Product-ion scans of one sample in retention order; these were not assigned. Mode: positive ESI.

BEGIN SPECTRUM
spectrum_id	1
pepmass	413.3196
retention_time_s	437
M/Z	Relative intensity
139.1128	333
147.1144	269
175.0923	213
213.1129	204
215.0390	306
239.2301	222
243.1704	204
258.2315	259
259.1315	370
301.6757	222
325.7340	213
343.3069	194
382.2361	194
413.3232	1000
END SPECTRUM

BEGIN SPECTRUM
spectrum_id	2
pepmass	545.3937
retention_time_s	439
M/Z	Relative intensity
177.1092	814
210.1123	628
271.1523	605
283.2471	698
299.1568	628
308.2179	651
313.2695	721
337.1026	814
342.2496	791
357.1940	1000
380.2269	698
491.2556	721
530.2422	675
543.2808	651
END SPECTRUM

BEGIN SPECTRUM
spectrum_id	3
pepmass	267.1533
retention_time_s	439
M/Z	Relative intensity
113.0523	834
172.9936	433
177.0880	667
204.1793	733
206.0989	1000
252.0990	767
END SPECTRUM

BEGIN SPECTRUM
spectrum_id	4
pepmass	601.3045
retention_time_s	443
M/Z	Relative intensity
179.0660	448
259.0373	1000
289.1414	272
304.7909	264
315.0956	704
369.2213	320
373.2132	296
499.2369	456
527.2428	488
528.2401	320
545.2246	368
545.2591	656
596.3524	264
599.4601	328
END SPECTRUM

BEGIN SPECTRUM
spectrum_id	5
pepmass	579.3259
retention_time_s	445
M/Z	Relative intensity
93.0688	208
162.9794	236
180.9898	393
220.2153	247
235.0017	792
244.9894	601
262.9615	208
262.9976	1000
319.0555	214
449.1935	405
505.2537	405
523.2658	360
577.4066	230
579.3328	573
END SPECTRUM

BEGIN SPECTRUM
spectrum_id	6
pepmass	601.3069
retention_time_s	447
M/Z	Relative intensity
97.1021	97
159.0152	102
197.0181	108
245.1406	86
259.0379	108
281.0191	102
287.0941	92
288.9767	86
315.0995	156
316.1034	116
369.1022	86
499.2421	111
527.2391	234
601.3139	1000
END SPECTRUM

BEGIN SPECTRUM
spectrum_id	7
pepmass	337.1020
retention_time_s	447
M/Z	Relative intensity
183.0335	33
196.0381	88
224.9995	121
230.8047	104
237.1958	198
317.1585	170
319.1833	132
327.1559	132
335.2375	132
337.1054	1000
END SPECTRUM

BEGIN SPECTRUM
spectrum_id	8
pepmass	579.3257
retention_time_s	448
M/Z	Relative intensity
143.0752	283
170.9825	239
215.1738	239
249.1543	283
263.1225	239
291.0727	310
327.1595	239
335.2269	265
380.2733	248
492.7749	319
531.3615	239
569.8420	327
577.3528	469
577.4079	1000
END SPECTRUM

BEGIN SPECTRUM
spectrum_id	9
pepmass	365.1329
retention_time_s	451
M/Z	Relative intensity
119.0978	214
196.0714	182
197.2164	238
291.1674	127
309.2174	182
310.1818	238
312.1385	79
347.1591	159
349.2737	119
362.2433	159
363.3054	119
365.1316	1000
END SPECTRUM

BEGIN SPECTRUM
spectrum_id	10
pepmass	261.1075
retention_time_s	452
M/Z	Relative intensity
202.9033	111
208.0157	185
216.1503	204
220.9905	259
261.1106	1000
END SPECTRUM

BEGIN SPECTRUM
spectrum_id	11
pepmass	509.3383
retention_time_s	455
M/Z	Relative intensity
95.0484	756
111.1186	919
151.1098	702
177.1325	702
183.1058	756
189.1727	730
195.0658	865
215.0564	838
241.1158	838
241.1931	1000
467.3335	945
500.3044	730
506.3367	756
507.3582	702
END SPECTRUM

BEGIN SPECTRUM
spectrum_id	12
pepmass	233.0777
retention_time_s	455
M/Z	Relative intensity
156.8850	293
233.0788	1000
END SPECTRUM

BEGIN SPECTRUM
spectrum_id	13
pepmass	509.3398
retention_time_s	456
M/Z	Relative intensity
99.0470	93
173.0977	108
177.0793	87
187.1455	93
208.1358	85
239.2328	87
253.0967	85
286.3310	85
299.1934	93
313.2803	90
386.2681	82
453.3315	128
486.3180	111
509.3456	1000
END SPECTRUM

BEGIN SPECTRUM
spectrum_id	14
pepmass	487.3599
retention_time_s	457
M/Z	Relative intensity
157.0869	278
159.0875	324
175.0999	278
181.0284	259
205.0958	278
213.1117	676
313.2673	343
316.8844	269
343.1108	259
417.2456	324
445.3278	278
469.3502	1000
470.3520	398
485.3585	509
END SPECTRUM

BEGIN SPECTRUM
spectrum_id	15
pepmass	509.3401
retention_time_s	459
M/Z	Relative intensity
165.1272	58
195.0964	68
197.0773	60
205.1189	64
208.1131	66
239.1870	66
243.1828	58
267.1233	54
295.9509	56
335.2589	56
392.2447	58
502.3198	58
507.3307	135
509.3451	1000
END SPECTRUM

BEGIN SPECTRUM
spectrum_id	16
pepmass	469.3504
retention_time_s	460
M/Z	Relative intensity
109.0624	272
139.0727	262
165.1679	291
189.1287	379
221.2269	272
285.0991	311
291.2688	252
309.2849	243
353.2928	301
449.3462	233
449.7220	291
466.3175	330
467.3502	359
469.3516	1000
END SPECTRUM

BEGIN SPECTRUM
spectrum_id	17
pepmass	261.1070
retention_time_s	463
M/Z	Relative intensity
113.0605	230
219.9141	53
227.1640	115
261.1089	1000
END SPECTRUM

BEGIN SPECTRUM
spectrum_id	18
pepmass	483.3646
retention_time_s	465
M/Z	Relative intensity
93.0708	139
153.0895	163
154.1261	139
175.1056	134
189.1242	124
201.1483	124
227.1319	187
273.0439	158
284.1287	144
303.3246	191
330.0182	124
405.3607	158
468.3419	120
483.3661	1000
END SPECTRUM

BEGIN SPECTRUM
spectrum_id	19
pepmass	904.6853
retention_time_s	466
M/Z	Relative intensity
117.0902	495
173.1546	560
175.1149	358
193.1264	257
217.1819	339
231.2037	449
249.1085	284
365.2319	293
465.3079	275
701.5252	257
775.5433	257
901.5556	321
901.5961	330
904.6935	1000
END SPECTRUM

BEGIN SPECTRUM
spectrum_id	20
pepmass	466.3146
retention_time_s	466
M/Z	Relative intensity
115.1130	270
135.1020	169
173.1214	222
173.1558	138
174.1692	201
180.1615	180
185.1324	164
229.1673	185
231.1462	138
231.1946	153
233.1579	143
401.2808	180
425.7420	164
466.3204	1000
END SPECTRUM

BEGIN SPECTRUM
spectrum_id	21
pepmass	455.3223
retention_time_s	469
M/Z	Relative intensity
111.0407	325
125.0933	554
137.1301	398
139.0679	325
175.1499	1000
177.0050	373
179.1496	494
184.0715	410
205.1984	446
229.0433	361
322.2420	434
353.2326	410
437.3494	470
455.3267	615
END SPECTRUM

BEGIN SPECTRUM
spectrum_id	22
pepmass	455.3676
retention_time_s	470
M/Z	Relative intensity
91.0416	222
95.0505	244
96.0901	237
97.1196	304
109.0668	222
137.1298	215
145.0854	259
154.0594	222
191.1089	252
215.1355	237
257.2342	237
331.2240	222
436.3392	237
455.3691	1000
END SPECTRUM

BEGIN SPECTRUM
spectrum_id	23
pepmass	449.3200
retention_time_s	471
M/Z	Relative intensity
99.0448	190
119.0850	109
191.1148	147
205.1224	118
209.1032	171
215.0630	114
237.1409	161
286.1773	118
348.2628	133
413.2300	152
423.3266	104
447.2791	123
447.3151	114
449.3263	1000
END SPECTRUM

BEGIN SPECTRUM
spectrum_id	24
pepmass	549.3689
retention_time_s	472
M/Z	Relative intensity
193.1160	148
193.1575	169
241.1289	159
262.9031	190
287.0202	153
299.0673	148
389.3013	190
407.1076	175
491.3396	148
525.8218	159
533.3975	190
535.4093	159
547.4007	249
549.3715	1000
END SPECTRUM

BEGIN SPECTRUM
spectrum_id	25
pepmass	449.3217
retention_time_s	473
M/Z	Relative intensity
175.0901	79
177.1754	100
193.1103	140
203.1703	79
223.1008	93
263.0547	86
361.1985	100
365.2558	104
407.7626	75
424.3677	97
447.2480	75
447.2859	97
447.3659	90
449.3234	1000
END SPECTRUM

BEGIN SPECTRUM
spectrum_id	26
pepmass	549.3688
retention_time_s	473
M/Z	Relative intensity
115.0749	214
136.0624	241
171.1180	232
243.1089	286
324.2592	232
337.1054	241
337.9892	312
340.0573	250
382.2877	223
529.0001	223
544.3162	259
547.3559	1000
547.4043	295
549.3743	919
END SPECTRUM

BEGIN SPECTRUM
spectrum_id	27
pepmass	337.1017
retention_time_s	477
M/Z	Relative intensity
97.1008	132
120.9564	112
133.9724	88
158.9871	120
171.9834	80
209.1887	100
235.1537	108
240.2628	120
249.0623	92
302.1701	100
320.2968	112
324.1146	92
335.1845	100
337.1041	1000
END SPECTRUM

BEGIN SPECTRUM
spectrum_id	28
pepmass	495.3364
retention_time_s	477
M/Z	Relative intensity
101.0942	72
117.0935	79
173.1509	179
185.1353	77
213.1098	72
232.1978	72
273.1685	74
369.3344	87
372.2432	77
453.3388	124
454.3413	82
486.8760	89
493.3507	218
495.3398	1000
END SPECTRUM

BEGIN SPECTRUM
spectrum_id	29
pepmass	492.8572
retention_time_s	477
M/Z	Relative intensity
81.0320	531
115.1108	938
117.0903	438
173.1523	1000
175.1601	422
177.1308	484
199.0267	547
231.1950	516
237.1521	500
251.0410	484
453.3275	453
471.2632	422
473.2583	562
490.3581	469
END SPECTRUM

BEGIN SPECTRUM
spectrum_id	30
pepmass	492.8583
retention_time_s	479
M/Z	Relative intensity
81.0212	402
107.0852	448
115.1235	368
116.1139	345
116.9124	425
121.0658	368
173.1533	1000
199.1361	437
223.1651	368
251.1753	494
307.2486	448
378.8438	483
423.3038	368
453.3317	425
END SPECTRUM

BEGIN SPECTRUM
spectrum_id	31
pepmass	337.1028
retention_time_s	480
M/Z	Relative intensity
175.1292	1000
221.1117	862
264.9405	655
272.8562	759
301.2919	483
311.1784	448
335.1826	828
335.2262	828
END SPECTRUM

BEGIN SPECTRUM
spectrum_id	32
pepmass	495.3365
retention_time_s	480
M/Z	Relative intensity
125.0958	118
169.0865	98
173.1554	114
175.1635	102
177.1352	165
181.0823	134
231.1947	118
277.2025	110
285.1835	146
427.2968	114
453.3426	130
485.3141	110
493.3471	228
495.3410	1000
END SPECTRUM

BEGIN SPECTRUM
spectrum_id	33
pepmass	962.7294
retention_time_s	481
M/Z	Relative intensity
174.1581	474
175.1108	597
219.1056	544
231.2008	491
351.2151	509
377.1991	562
400.2603	491
449.2286	474
491.4044	544
505.3458	544
507.3537	474
533.2947	526
669.9046	579
962.7252	1000
END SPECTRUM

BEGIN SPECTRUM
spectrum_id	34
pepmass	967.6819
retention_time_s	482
M/Z	Relative intensity
143.1058	162
256.1236	174
299.1593	174
353.2556	174
376.1554	162
381.1505	180
425.3722	168
505.3456	228
555.8325	180
563.2943	162
572.2390	186
618.2668	174
921.5969	186
967.6899	1000
END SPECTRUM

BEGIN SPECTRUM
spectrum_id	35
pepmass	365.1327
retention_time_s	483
M/Z	Relative intensity
85.1049	706
99.0445	971
123.1213	1000
170.1318	500
170.1500	912
203.0167	735
363.2065	706
363.3204	382
END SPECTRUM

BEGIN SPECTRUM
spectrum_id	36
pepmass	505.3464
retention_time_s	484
M/Z	Relative intensity
175.1140	69
181.0454	71
219.1152	64
249.1074	64
254.0508	69
284.8315	60
327.2788	69
337.0968	49
438.8148	62
481.3661	51
486.4478	58
503.2865	51
503.3566	89
505.3520	1000
END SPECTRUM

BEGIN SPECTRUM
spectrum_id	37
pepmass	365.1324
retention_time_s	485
M/Z	Relative intensity
205.1995	281
227.1287	223
233.1527	248
267.1535	198
275.1812	50
283.1635	99
318.8423	116
335.0414	157
350.0864	223
365.1372	1000
END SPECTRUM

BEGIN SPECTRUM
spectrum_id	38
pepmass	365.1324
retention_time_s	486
M/Z	Relative intensity
179.1342	286
237.1129	370
243.0497	168
278.1519	202
278.1818	143
309.1517	227
363.1727	143
363.2904	160
365.1352	1000
END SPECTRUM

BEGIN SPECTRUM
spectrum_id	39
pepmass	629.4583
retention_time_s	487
M/Z	Relative intensity
157.0848	265
189.1132	320
227.1331	538
245.1341	361
313.2689	476
355.2119	1000
373.2228	415
374.2240	320
423.3624	279
469.3526	326
470.3576	306
483.3681	408
484.3737	272
611.4576	401
END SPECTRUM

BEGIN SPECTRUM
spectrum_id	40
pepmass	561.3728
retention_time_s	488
M/Z	Relative intensity
121.0837	243
153.0920	309
181.1227	177
184.1071	257
191.0676	177
223.0978	191
265.1710	235
319.2150	243
460.3515	198
498.3824	221
533.2032	184
559.2941	272
559.3885	500
561.3795	1000
END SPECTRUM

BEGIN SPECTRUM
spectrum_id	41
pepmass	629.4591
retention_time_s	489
M/Z	Relative intensity
109.0708	333
139.0775	324
157.0862	368
213.1102	938
227.1276	710
313.2726	430
355.2114	623
371.1010	746
373.2239	1000
397.3251	412
445.1297	535
455.3791	833
611.4578	877
627.3766	438
END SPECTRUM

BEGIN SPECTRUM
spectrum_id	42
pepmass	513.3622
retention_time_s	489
M/Z	Relative intensity
81.0315	665
97.0979	374
111.0892	240
115.1104	810
117.0909	532
159.1329	196
173.1526	1000
175.1328	418
197.1182	247
231.1981	354
232.2014	374
233.1727	462
407.2925	240
495.3691	196
END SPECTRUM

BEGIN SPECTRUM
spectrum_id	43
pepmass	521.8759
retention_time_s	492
M/Z	Relative intensity
97.1061	372
99.0764	337
115.1102	1000
117.0904	465
173.1532	395
174.1585	349
175.1296	477
194.1218	349
243.1741	419
293.2172	372
301.2270	640
371.2442	384
467.3391	442
476.1150	384
END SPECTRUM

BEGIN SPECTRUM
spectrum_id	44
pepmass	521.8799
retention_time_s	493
M/Z	Relative intensity
111.0432	508
115.1169	461
117.0788	461
173.1545	1000
181.1201	492
193.1157	385
208.1796	431
219.0087	446
369.2742	492
388.2994	508
452.3455	492
489.3810	461
519.3203	569
519.3693	415
END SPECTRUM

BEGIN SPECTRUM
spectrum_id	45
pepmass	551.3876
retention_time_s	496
M/Z	Relative intensity
109.0648	176
115.1111	161
133.1028	130
157.1198	135
173.1516	176
179.0729	135
393.2871	130
487.3387	176
513.3558	161
533.4011	192
536.9992	187
548.5844	124
549.3804	270
551.3859	1000
END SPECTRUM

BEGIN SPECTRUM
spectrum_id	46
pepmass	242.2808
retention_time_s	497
M/Z	Relative intensity
86.1073	239
98.0700	208
98.1094	157
163.1095	239
242.2836	1000
END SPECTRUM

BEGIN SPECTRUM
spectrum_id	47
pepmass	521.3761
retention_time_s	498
M/Z	Relative intensity
169.0531	244
237.1590	286
275.1841	244
281.9279	219
305.1938	252
357.2653	260
452.3329	202
461.3737	227
477.7021	244
503.3836	227
519.3646	874
519.4103	193
519.4474	244
521.3772	1000
END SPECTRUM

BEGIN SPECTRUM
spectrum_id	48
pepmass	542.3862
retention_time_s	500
M/Z	Relative intensity
97.0643	187
101.0941	276
115.1111	1000
117.0901	665
173.1528	557
175.1348	729
231.1939	369
233.1718	369
249.2000	192
289.2416	305
317.1747	177
369.2289	212
370.2677	227
445.3130	172
END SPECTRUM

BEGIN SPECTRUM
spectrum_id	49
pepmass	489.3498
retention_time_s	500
M/Z	Relative intensity
139.0701	131
233.1144	612
234.1174	92
235.1319	301
247.1640	146
247.2423	131
251.1237	184
252.1355	165
295.1831	170
397.3162	117
431.4012	107
487.2531	146
487.3272	146
489.3530	1000
END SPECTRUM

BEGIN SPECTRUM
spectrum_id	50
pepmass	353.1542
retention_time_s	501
M/Z	Relative intensity
145.1136	252
301.2875	110
341.2794	150
351.2068	213
353.1554	1000
END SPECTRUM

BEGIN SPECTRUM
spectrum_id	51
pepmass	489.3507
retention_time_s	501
M/Z	Relative intensity
133.0976	106
171.0987	91
216.0995	99
233.0568	110
233.1128	783
234.1141	137
235.1357	186
249.0459	91
340.1250	99
411.3752	110
487.3154	167
487.3470	145
487.3739	129
489.3526	1000
END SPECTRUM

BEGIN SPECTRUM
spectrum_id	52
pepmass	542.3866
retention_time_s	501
M/Z	Relative intensity
81.0301	461
115.1120	651
117.0908	574
166.1107	174
173.1530	1000
175.1308	846
185.1309	328
231.1967	420
233.1732	174
249.1991	190
257.0510	174
329.1996	190
425.3017	195
523.3826	190
END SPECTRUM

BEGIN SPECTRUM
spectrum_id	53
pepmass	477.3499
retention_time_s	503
M/Z	Relative intensity
197.0845	113
209.0793	83
221.1558	74
249.1817	92
288.2517	92
331.3356	62
362.2046	68
365.1783	62
386.3425	65
418.2592	62
419.2658	95
474.3159	83
475.3096	74
477.3561	1000
END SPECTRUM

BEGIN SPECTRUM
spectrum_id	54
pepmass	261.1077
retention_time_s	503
M/Z	Relative intensity
118.9563	189
149.1308	351
161.0932	243
169.0785	180
203.8656	270
219.8783	234
236.9129	324
261.1074	1000
END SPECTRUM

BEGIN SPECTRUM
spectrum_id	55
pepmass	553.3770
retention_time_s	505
M/Z	Relative intensity
115.1087	273
123.1168	193
173.1580	173
225.1093	193
233.1638	187
239.2299	173
247.2146	227
280.2076	253
296.1973	187
299.0730	227
509.5535	187
542.9121	207
550.6229	347
553.3849	1000
END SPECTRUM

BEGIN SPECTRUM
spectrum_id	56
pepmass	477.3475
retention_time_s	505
M/Z	Relative intensity
121.0309	937
159.0775	781
162.9056	687
188.0649	812
247.1583	500
251.0463	1000
279.1552	1000
307.1094	718
337.1136	875
382.3175	687
401.3324	718
474.3508	718
475.2970	656
475.3183	656
END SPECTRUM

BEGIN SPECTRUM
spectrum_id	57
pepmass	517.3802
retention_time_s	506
M/Z	Relative intensity
147.0586	171
160.0988	185
201.0038	171
233.1134	486
251.0492	171
255.9320	164
261.1442	918
262.1480	205
264.0753	199
313.3456	192
515.2919	185
515.3652	431
515.4230	199
517.3862	1000
END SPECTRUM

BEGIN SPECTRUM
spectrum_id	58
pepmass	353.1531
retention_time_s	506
M/Z	Relative intensity
165.0885	345
253.0252	53
351.2169	354
351.3264	186
353.1547	1000
END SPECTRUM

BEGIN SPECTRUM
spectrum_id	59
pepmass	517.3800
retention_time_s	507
M/Z	Relative intensity
81.0662	715
95.0853	633
185.8865	551
233.1138	612
235.1234	735
242.8599	551
252.2090	571
261.1424	1000
262.1504	919
309.1896	551
355.2422	816
461.2102	592
477.3573	633
515.3411	633
END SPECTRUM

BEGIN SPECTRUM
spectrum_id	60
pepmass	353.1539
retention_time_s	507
M/Z	Relative intensity
115.1173	171
188.0650	151
211.0972	151
226.9478	191
273.2115	171
290.2062	79
333.1982	171
351.1179	224
351.1739	171
351.2148	309
351.3008	171
353.1547	1000
END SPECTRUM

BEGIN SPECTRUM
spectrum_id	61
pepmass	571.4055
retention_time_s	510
M/Z	Relative intensity
81.0286	197
115.0743	166
115.1138	703
117.0900	891
173.1538	1000
175.1347	253
176.1335	227
214.1555	231
231.1976	371
233.1792	179
347.3378	170
365.2895	227
371.2390	197
561.3975	179
END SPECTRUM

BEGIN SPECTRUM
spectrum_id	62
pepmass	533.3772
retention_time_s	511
M/Z	Relative intensity
176.8754	69
223.1298	62
249.1080	86
274.1701	62
279.1586	81
325.1949	59
343.2181	74
349.2061	62
357.1515	57
497.4085	67
504.6968	72
531.3095	126
531.4335	72
533.3831	1000
END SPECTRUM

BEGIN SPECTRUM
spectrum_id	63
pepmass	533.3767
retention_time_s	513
M/Z	Relative intensity
95.1026	41
127.0813	71
159.1201	52
217.0348	54
251.1217	60
259.1663	45
263.1246	47
432.2046	60
485.3740	56
525.8466	54
530.8453	56
531.3088	48
531.3861	91
533.3806	1000
END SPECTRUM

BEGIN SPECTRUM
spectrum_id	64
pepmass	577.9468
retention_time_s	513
M/Z	Relative intensity
82.0354	479
115.1114	1000
117.0902	288
159.1390	281
173.1539	774
195.1099	267
231.1988	425
233.1747	404
251.1840	322
299.7515	253
307.2472	322
347.3029	260
447.2966	322
488.3224	308
END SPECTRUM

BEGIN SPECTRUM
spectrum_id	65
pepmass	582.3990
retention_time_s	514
M/Z	Relative intensity
81.0293	48
115.0788	56
115.1111	115
123.0814	53
173.1521	67
181.1196	56
247.1645	54
267.1588	46
272.1950	48
293.1718	48
331.2161	54
411.3480	54
579.9224	109
582.4039	1000
END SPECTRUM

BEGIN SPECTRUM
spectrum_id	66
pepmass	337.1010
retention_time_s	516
M/Z	Relative intensity
119.0694	148
125.0201	166
301.1432	124
311.1960	160
334.1550	77
335.1459	77
335.2225	112
337.1059	1000
END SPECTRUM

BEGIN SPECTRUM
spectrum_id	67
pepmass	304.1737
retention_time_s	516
M/Z	Relative intensity
113.0593	1000
114.0621	207
142.9772	207
171.9783	233
237.0236	198
242.1590	302
260.1712	224
261.8861	241
277.0598	172
279.8879	181
293.1312	336
END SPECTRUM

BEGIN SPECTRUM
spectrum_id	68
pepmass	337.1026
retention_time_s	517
M/Z	Relative intensity
103.0765	126
113.1009	58
196.1050	162
335.1101	131
335.1794	126
337.1046	1000
END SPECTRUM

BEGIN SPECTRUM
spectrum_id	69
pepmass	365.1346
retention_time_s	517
M/Z	Relative intensity
130.9816	148
184.0290	226
187.1434	183
243.0963	113
244.0536	191
318.2837	174
349.2404	200
363.2260	156
365.1358	1000
END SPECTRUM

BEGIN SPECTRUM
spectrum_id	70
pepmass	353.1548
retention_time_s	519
M/Z	Relative intensity
95.1108	322
133.0869	190
166.1322	256
203.0284	116
252.2223	223
283.2101	215
284.2936	215
293.7221	83
307.2570	231
351.1823	215
351.2139	174
353.1560	1000
END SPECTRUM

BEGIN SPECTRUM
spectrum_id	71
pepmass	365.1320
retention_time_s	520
M/Z	Relative intensity
119.0871	127
178.8786	89
184.8919	166
349.2518	134
365.1338	1000
END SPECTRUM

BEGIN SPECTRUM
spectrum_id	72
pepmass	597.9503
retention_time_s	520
M/Z	Relative intensity
81.0302	179
87.0468	161
115.1115	649
117.0925	305
173.1543	1000
174.1576	280
175.1336	168
231.1980	380
233.1748	305
234.1753	194
311.2243	333
405.3170	251
429.2850	165
487.3189	186
END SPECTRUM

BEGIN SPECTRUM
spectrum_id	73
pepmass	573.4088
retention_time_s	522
M/Z	Relative intensity
157.0848	96
197.1185	90
217.1088	84
227.1220	87
254.0501	108
261.1746	111
269.1747	84
278.1750	84
317.1699	725
377.1917	84
410.3518	84
556.2135	124
571.3588	130
573.4126	1000
END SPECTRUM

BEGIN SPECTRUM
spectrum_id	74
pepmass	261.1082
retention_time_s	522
M/Z	Relative intensity
171.1985	54
227.1761	225
261.1076	1000
END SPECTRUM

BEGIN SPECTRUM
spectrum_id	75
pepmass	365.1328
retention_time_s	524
M/Z	Relative intensity
107.0709	151
284.2925	91
309.0912	113
323.7131	134
329.9776	32
331.2304	102
363.1784	102
365.1364	1000
END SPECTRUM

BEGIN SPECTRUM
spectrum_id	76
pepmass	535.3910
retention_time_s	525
M/Z	Relative intensity
117.0892	114
125.0800	155
147.0780	155
149.0942	142
175.1229	142
197.1152	132
281.3120	123
282.2792	219
283.2820	192
283.8059	128
296.1526	110
533.3752	187
533.4555	128
535.3945	1000
END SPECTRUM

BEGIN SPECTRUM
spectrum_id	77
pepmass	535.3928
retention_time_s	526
M/Z	Relative intensity
161.0985	142
193.0766	131
195.1298	120
281.1287	137
281.2656	169
281.2989	246
282.1815	137
282.2794	503
299.3032	131
515.4057	126
532.4488	137
533.3692	317
533.4153	169
535.3958	1000
END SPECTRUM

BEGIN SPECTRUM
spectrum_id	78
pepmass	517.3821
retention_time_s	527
M/Z	Relative intensity
168.1506	58
190.9026	51
195.1023	49
195.1350	89
228.1649	62
231.1024	72
233.1143	498
234.1227	70
251.1100	51
254.9112	78
307.1625	60
501.4105	68
515.3560	82
517.3853	1000
END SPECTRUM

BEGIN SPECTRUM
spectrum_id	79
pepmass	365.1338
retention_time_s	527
M/Z	Relative intensity
105.0327	62
182.9903	71
195.1245	96
205.0793	79
221.0706	75
296.8668	79
309.1342	79
309.1622	92
363.1803	75
363.2088	108
365.1375	1000
END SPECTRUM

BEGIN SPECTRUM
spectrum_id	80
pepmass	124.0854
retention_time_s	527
M/Z	Relative intensity
123.0904	99
123.0942	108
124.0380	131
124.0879	1000
124.1667	136
END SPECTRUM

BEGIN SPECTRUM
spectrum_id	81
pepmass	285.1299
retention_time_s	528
M/Z	Relative intensity
113.0678	961
135.1208	961
161.1291	1000
183.1735	769
269.9269	808
END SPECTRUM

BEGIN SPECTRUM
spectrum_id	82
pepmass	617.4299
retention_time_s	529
M/Z	Relative intensity
117.0875	267
126.0960	275
169.0869	258
231.2014	242
261.1501	267
333.1193	250
345.1960	242
363.2353	233
366.7646	250
411.3640	450
413.3959	233
602.3292	267
615.4218	317
617.4351	1000
END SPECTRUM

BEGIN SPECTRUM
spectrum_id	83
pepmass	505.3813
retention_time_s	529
M/Z	Relative intensity
247.1529	112
249.1481	87
261.1075	77
308.1095	91
414.7129	84
424.8110	125
427.2115	73
497.8189	73
503.2869	129
503.3555	230
503.3975	101
503.4287	80
503.8176	94
505.3865	1000
END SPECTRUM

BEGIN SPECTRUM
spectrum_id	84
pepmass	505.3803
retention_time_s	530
M/Z	Relative intensity
160.1393	23
225.2199	70
233.1091	77
271.0562	58
323.1009	70
445.3743	62
467.4063	81
479.0336	70
489.7983	104
489.8424	96
502.4176	124
503.3649	147
503.4108	120
505.3853	1000
END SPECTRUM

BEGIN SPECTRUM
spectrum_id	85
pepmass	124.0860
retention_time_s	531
M/Z	Relative intensity
108.0623	177
124.0869	1000
END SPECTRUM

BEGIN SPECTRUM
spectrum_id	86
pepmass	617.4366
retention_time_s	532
M/Z	Relative intensity
101.0722	210
115.1108	310
117.0612	180
117.0878	210
117.1043	275
173.1528	375
175.1318	250
176.1319	200
233.1760	300
333.1682	265
393.3425	275
573.4207	205
615.4167	205
617.4364	1000
END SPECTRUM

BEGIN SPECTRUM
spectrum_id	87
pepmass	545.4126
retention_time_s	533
M/Z	Relative intensity
139.0729	133
149.0945	241
167.1087	139
227.1160	133
233.0729	157
241.1406	139
242.1405	114
261.1457	1000
263.1284	163
338.1056	126
414.3834	199
511.2008	181
542.4088	133
545.4173	687
END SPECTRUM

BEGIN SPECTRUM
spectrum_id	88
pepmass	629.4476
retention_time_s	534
M/Z	Relative intensity
81.0322	229
115.1117	385
117.0889	390
119.0868	193
135.1021	188
173.1537	1000
175.1319	436
233.1777	284
251.1855	193
289.2336	216
323.2588	193
371.2405	275
387.2682	179
429.2783	353
END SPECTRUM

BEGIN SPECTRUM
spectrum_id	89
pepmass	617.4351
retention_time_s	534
M/Z	Relative intensity
101.0984	141
117.1002	168
135.0975	164
149.1237	164
180.1136	146
317.1829	214
333.1751	191
337.1068	155
392.3435	159
411.3688	200
531.5580	146
614.4052	150
615.4291	182
617.4360	1000
END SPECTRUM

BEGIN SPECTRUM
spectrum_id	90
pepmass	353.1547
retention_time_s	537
M/Z	Relative intensity
137.0555	95
170.0248	99
267.1194	134
305.1299	92
351.2132	191
353.1534	1000
END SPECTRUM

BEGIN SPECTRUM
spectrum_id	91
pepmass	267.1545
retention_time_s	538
M/Z	Relative intensity
117.0225	269
153.0523	167
165.0836	222
187.0667	194
209.1169	222
237.1186	213
265.1284	278
267.1553	1000
END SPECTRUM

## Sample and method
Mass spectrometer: maXis
Study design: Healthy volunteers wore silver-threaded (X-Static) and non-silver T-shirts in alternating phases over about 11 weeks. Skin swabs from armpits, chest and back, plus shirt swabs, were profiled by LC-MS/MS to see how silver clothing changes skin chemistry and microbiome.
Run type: blank
Method: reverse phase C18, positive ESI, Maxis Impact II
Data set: Lululemon clothes study
Keywords: clothes, beauty
